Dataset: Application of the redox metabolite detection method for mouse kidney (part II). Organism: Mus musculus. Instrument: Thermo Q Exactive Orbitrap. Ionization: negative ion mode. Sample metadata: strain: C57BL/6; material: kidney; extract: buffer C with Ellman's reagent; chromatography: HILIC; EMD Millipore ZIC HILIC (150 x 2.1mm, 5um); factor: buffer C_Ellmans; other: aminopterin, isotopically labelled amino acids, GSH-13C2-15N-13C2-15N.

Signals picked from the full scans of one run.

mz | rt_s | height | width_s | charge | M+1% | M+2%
344.877 | 1156 | 1.6e5 | 12 | - | - | -
372.894 | 1156 | 1.3e5 | 12 | - | - | -
394.851 | 1156 | 1.2e5 | 18 | 1 | 21 | 28
303.902 | 1156 | 8.9e4 | 8 | - | - | -
291.895 | 1158 | 1.5e5 | 12 | - | - | -
397.860 | 1159 | 1.3e5 | 15 | - | - | -
450.842 | 1159 | 1.1e5 | 10 | - | - | -
523.819 | 1159 | 9.1e4 | 6 | - | - | -
91.022 | 1161 | 9.7e5 | 7 | 1 | 3 | -
333.899 | 1161 | 9.1e4 | 3 | - | - | -
71.014 | 1161 | 9.0e4 | 75 | - | - | -
143.108 | 1162 | 1.1e6 | 27 | - | - | -
580.313 | 1162 | 7.7e4 | 3 | - | - | -
666.782 | 1164 | 8.1e4 | 31 | - | - | -
613.300 | 1165 | 1.0e5 | 6 | - | - | -
719.766 | 1165 | 8.7e4 | 7 | - | - | -
696.773 | 1167 | 9.4e4 | 28 | - | - | -
613.802 | 1168 | 1.7e5 | 9 | - | - | -
825.731 | 1168 | 1.3e5 | 31 | - | - | -
439.863 | 1168 | 7.9e4 | 18 | - | - | -
715.755 | 1168 | 7.8e4 | 13 | - | - | -
897.708 | 1170 | 3.3e5 | 33 | - | - | -
538.820 | 1170 | 8.0e4 | 4 | - | - | -
864.721 | 1170 | 7.8e4 | 10 | - | - | -
401.370 | 1171 | 2.0e5 | 33 | - | - | -
754.087 | 1171 | 1.7e5 | 24 | - | - | -
526.828 | 1171 | 1.2e5 | 11 | - | - | -
739.261 | 1171 | 1.1e5 | 6 | - | - | -
560.317 | 1171 | 1.0e5 | 4 | - | - | -
686.280 | 1171 | 9.2e4 | 27 | - | - | -
931.696 | 1173 | 1.2e5 | 22 | - | - | -
633.296 | 1173 | 9.4e4 | 33 | - | - | -
119.050 | 1173 | 9.2e4 | 18 | - | - | -
200.957 | 1174 | 2.7e5 | 46 | - | - | -
124.972 | 1174 | 1.5e5 | 33 | - | - | -
719.266 | 1174 | 1.2e5 | 13 | - | - | -
970.686 | 1174 | 1.0e5 | 18 | - | - | -
505.834 | 1174 | 8.7e4 | 7 | - | - | -
314.899 | 1176 | 1.6e5 | 6 | - | - | -
802.739 | 1176 | 1.5e5 | 36 | - | - | -
419.866 | 1176 | 1.0e5 | 16 | - | - | -
758.758 | 1176 | 9.9e4 | 22 | - | - | -
648.119 | 1176 | 7.8e4 | 4 | - | - | -
208.954 | 1176 | 7.7e4 | 25 | - | - | -
559.815 | 1177 | 4.5e5 | 37 | - | - | -
632.794 | 1177 | 5.2e5 | 34 | - | - | -
579.811 | 1177 | 3.8e5 | 13 | - | - | -
844.727 | 1177 | 3.5e5 | 31 | - | - | -
401.871 | 1177 | 2.5e5 | 34 | 1 | 28 | -
860.051 | 1177 | 2.0e5 | 27 | - | - | -
767.417 | 1177 | 2.0e5 | 6 | - | - | -
873.382 | 1177 | 1.7e5 | 19 | - | - | -
100.989 | 1177 | 1.6e5 | 7 | - | - | -
652.791 | 1177 | 1.1e5 | 40 | - | - | -
719.766 | 1177 | 9.3e4 | 13 | - | - | -
180.958 | 1177 | 7.9e4 | 21 | - | - | -
169.087 | 1177 | 7.8e4 | 43 | - | - | -
824.728 | 1179 | 1.1e6 | 37 | - | - | -
838.061 | 1179 | 1.8e5 | 13 | - | - | -
96.977 | 1179 | 1.5e5 | 121 | - | - | -
772.249 | 1179 | 1.1e5 | 22 | - | - | -
944.026 | 1179 | 1.1e5 | 16 | - | - | -
386.881 | 1179 | 1.0e5 | 8 | - | - | -
239.059 | 1179 | 9.0e4 | 7 | - | - | -
718.764 | 1180 | 6.9e5 | 39 | - | - | -
96.988 | 1180 | 5.9e5 | 30 | - | - | -
665.780 | 1180 | 5.7e5 | 37 | - | - | -
546.824 | 1180 | 5.3e5 | 43 | - | - | -
685.778 | 1180 | 4.6e5 | 34 | - | - | -
189.943 | 1180 | 3.6e5 | 28 | - | - | -
966.016 | 1180 | 1.8e5 | 12 | - | - | -
142.982 | 1180 | 1.4e5 | 19 | - | - | -
732.094 | 1180 | 1.2e5 | 22 | - | - | -
100.002 | 1180 | 1.1e5 | 34 | - | - | -
91.022 | 1182 | 8.7e5 | 25 | - | - | -
791.743 | 1182 | 3.7e5 | 33 | - | - | -
895.372 | 1182 | 1.6e5 | 15 | - | - | -
246.942 | 1182 | 1.6e5 | 28 | - | - | -
272.922 | 1182 | 1.5e5 | 21 | - | - | -
295.907 | 1182 | 1.4e5 | 12 | - | - | -
140.966 | 1182 | 8.4e4 | 36 | - | - | -
739.262 | 1182 | 8.3e4 | 12 | - | - | -
560.818 | 1182 | 8.2e4 | 5 | - | - | -
224.083 | 1182 | 8.1e4 | 12 | - | - | -
312.914 | 1183 | 1.1e6 | 30 | - | - | -
930.693 | 1183 | 8.0e5 | 33 | - | - | -
771.747 | 1183 | 3.9e5 | 34 | - | - | -
877.712 | 1183 | 3.0e5 | 33 | - | - | -
908.706 | 1183 | 2.3e5 | 31 | - | - | -
102.990 | 1183 | 1.8e5 | 40 | - | - | -
190.943 | 1183 | 1.8e5 | 30 | - | - | -
683.443 | 1183 | 1.6e5 | 28 | - | - | -
171.960 | 1183 | 1.2e5 | 27 | - | - | -
484.850 | 1183 | 1.1e5 | 37 | - | - | -
580.813 | 1183 | 9.1e4 | 4 | - | - | -
336.900 | 1183 | 8.7e4 | 11 | - | - | -
147.030 | 1183 | 8.4e4 | 10 | - | - | -
506.832 | 1185 | 9.1e5 | 43 | - | - | -
121.029 | 1185 | 5.8e5 | 79 | - | - | -
983.676 | 1185 | 2.4e5 | 27 | - | - | -
101.989 | 1185 | 2.2e5 | 36 | - | - | -
950.691 | 1185 | 2.2e5 | 36 | - | - | -
266.929 | 1185 | 1.8e5 | 51 | - | - | -
134.986 | 1185 | 1.6e5 | 57 | - | - | -
100.989 | 1185 | 1.3e5 | 9 | - | - | -
666.282 | 1185 | 1.2e5 | 25 | - | - | -
654.788 | 1185 | 8.8e4 | 16 | - | - | -
864.721 | 1185 | 8.5e4 | 13 | - | - | -
306.921 | 1186 | 1.1e5 | 18 | - | - | -
825.231 | 1186 | 1.0e5 | 12 | - | - | -
268.924 | 1188 | 1.1e6 | 36 | - | - | -
738.760 | 1188 | 4.7e5 | 34 | - | - | -
368.384 | 1188 | 1.7e5 | 7 | - | - | -
100.982 | 1188 | 1.4e5 | 13 | - | - | -
82.975 | 1188 | 7.9e4 | 24 | - | - | -
348.387 | 1189 | 2.0e5 | 9 | - | - | -
441.864 | 1189 | 8.1e4 | 22 | - | - | -
906.695 | 1189 | 7.9e4 | 9 | - | - | -
453.850 | 1191 | 1.5e5 | 19 | - | - | -
368.884 | 1191 | 1.1e5 | 7 | - | - | -
364.873 | 1191 | 9.2e4 | 3 | - | - | -
143.108 | 1194 | 9.8e5 | 15 | - | - | -
567.802 | 1194 | 1.3e5 | 9 | - | - | -
885.698 | 1194 | 1.2e5 | 9 | - | - | -
852.713 | 1194 | 9.3e4 | 9 | - | - | -
141.982 | 1194 | 9.0e4 | 27 | - | - | -
439.863 | 1194 | 8.4e4 | 4 | - | - | -
640.781 | 1195 | 1.7e5 | 9 | 1 | 23 | -
673.769 | 1195 | 1.5e5 | 9 | 1 | 21 | -
693.765 | 1195 | 1.2e5 | 12 | - | - | -
726.750 | 1195 | 1.0e5 | 9 | - | - | -
938.680 | 1195 | 9.4e4 | 10 | - | - | -
799.730 | 1197 | 1.5e5 | 10 | - | - | -
779.735 | 1197 | 1.2e5 | 7 | - | - | -
746.746 | 1197 | 1.0e5 | 6 | - | - | -
344.877 | 1197 | 9.8e4 | 7 | - | - | -
375.869 | 1198 | 2.7e5 | 12 | 1 | 8 | -
840.704 | 1198 | 2.1e5 | 9 | - | - | -
620.785 | 1198 | 1.8e5 | 7 | - | - | -
946.670 | 1198 | 1.7e5 | 7 | - | - | -
734.737 | 1198 | 1.6e5 | 9 | - | - | -
587.798 | 1198 | 9.0e4 | 8 | - | - | -
648.769 | 1199 | 1.1e5 | 6 | 1 | 26 | -
355.873 | 1200 | 4.5e5 | 6 | 1 | 7 | -
408.855 | 1200 | 4.3e5 | 9 | - | - | -
456.834 | 1200 | 3.3e5 | 10 | - | - | -
522.806 | 1200 | 2.7e5 | 10 | - | - | -
681.756 | 1200 | 1.0e5 | 8 | - | - | -
709.739 | 1200 | 8.7e4 | 6 | - | - | -
628.772 | 1201 | 2.9e5 | 9 | - | - | -
416.842 | 1201 | 7.3e5 | 9 | 1 | 6 | 5
350.870 | 1201 | 6.2e5 | 10 | 1 | 5 | 7
363.860 | 1201 | 2.4e5 | 6 | - | - | -
562.800 | 1201 | 1.7e5 | 11 | 1 | 12 | 31
856.678 | 1201 | 1.6e5 | 6 | - | - | -
383.856 | 1201 | 1.4e5 | 5 | - | - | -
750.713 | 1201 | 9.3e4 | 9 | - | - | -
636.759 | 1201 | 8.6e4 | 6 | - | - | -
591.763 | 1201 | 7.9e4 | 6 | - | - | -
310.878 | 1202 | 7.0e5 | 11 | - | - | -
644.746 | 1202 | 1.9e5 | 6 | 1 | 10 | -
244.906 | 1203 | 1.1e6 | 13 | 1 | 3 | 9
72.970 | 1203 | 1.0e6 | 6 | - | - | -
118.958 | 1203 | 2.7e5 | 6 | - | - | -
578.773 | 1203 | 1.3e5 | 7 | 1 | 19 | 14
872.651 | 1203 | 9.6e4 | 6 | - | - | -
472.808 | 1204 | 2.0e5 | 9 | - | - | -
424.829 | 1204 | 1.3e5 | 6 | - | - | -
432.816 | 1204 | 4.3e5 | 8 | 1 | 17 | 15
538.780 | 1204 | 1.9e5 | 7 | 1 | 4 | 16
371.847 | 1204 | 1.4e5 | 6 | 1 | 19 | -
660.720 | 1204 | 1.2e5 | 6 | 1 | 21 | 15
766.686 | 1204 | 1.0e5 | 6 | - | - | -
191.020 | 1204 | 1.0e5 | 30 | - | - | -
440.803 | 1205 | 1.0e5 | 6 | 1 | 32 | -
326.852 | 1206 | 4.7e5 | 10 | - | - | -
366.844 | 1206 | 3.6e5 | 9 | 1 | 6 | 15
554.755 | 1206 | 1.6e5 | 9 | - | - | -
488.782 | 1206 | 1.5e5 | 8 | - | - | -
222.924 | 1206 | 1.2e5 | 16 | - | - | -
594.747 | 1206 | 1.0e5 | 7 | - | - | -
676.696 | 1206 | 8.4e4 | 6 | 1 | 54 | 22
94.993 | 1207 | 6.5e5 | 7 | - | - | -
448.790 | 1207 | 3.5e5 | 7 | 1 | 8 | 16
71.014 | 1207 | 8.5e4 | 36 | - | - | -
610.723 | 1207 | 8.3e4 | 6 | - | - | -
260.880 | 1209 | 7.5e5 | 13 | 1 | 3 | 3
118.958 | 1209 | 6.8e5 | 6 | - | - | -
182.931 | 1209 | 5.4e5 | 25 | - | - | -
140.940 | 1209 | 1.5e5 | 27 | - | - | -
570.729 | 1209 | 1.0e5 | 9 | - | - | -
464.764 | 1210 | 2.5e5 | 10 | 1 | 11 | 36
156.952 | 1210 | 5.6e5 | 25 | - | - | -
342.826 | 1210 | 5.0e5 | 12 | 1 | 5 | 23
200.942 | 1210 | 4.0e5 | 21 | - | - | -
382.818 | 1210 | 3.4e5 | 9 | - | - | -
504.756 | 1210 | 9.7e4 | 8 | - | - | -
520.730 | 1211 | 8.8e4 | 12 | - | - | -
398.792 | 1212 | 2.6e5 | 10 | - | - | -
586.703 | 1212 | 1.2e5 | 8 | - | - | -
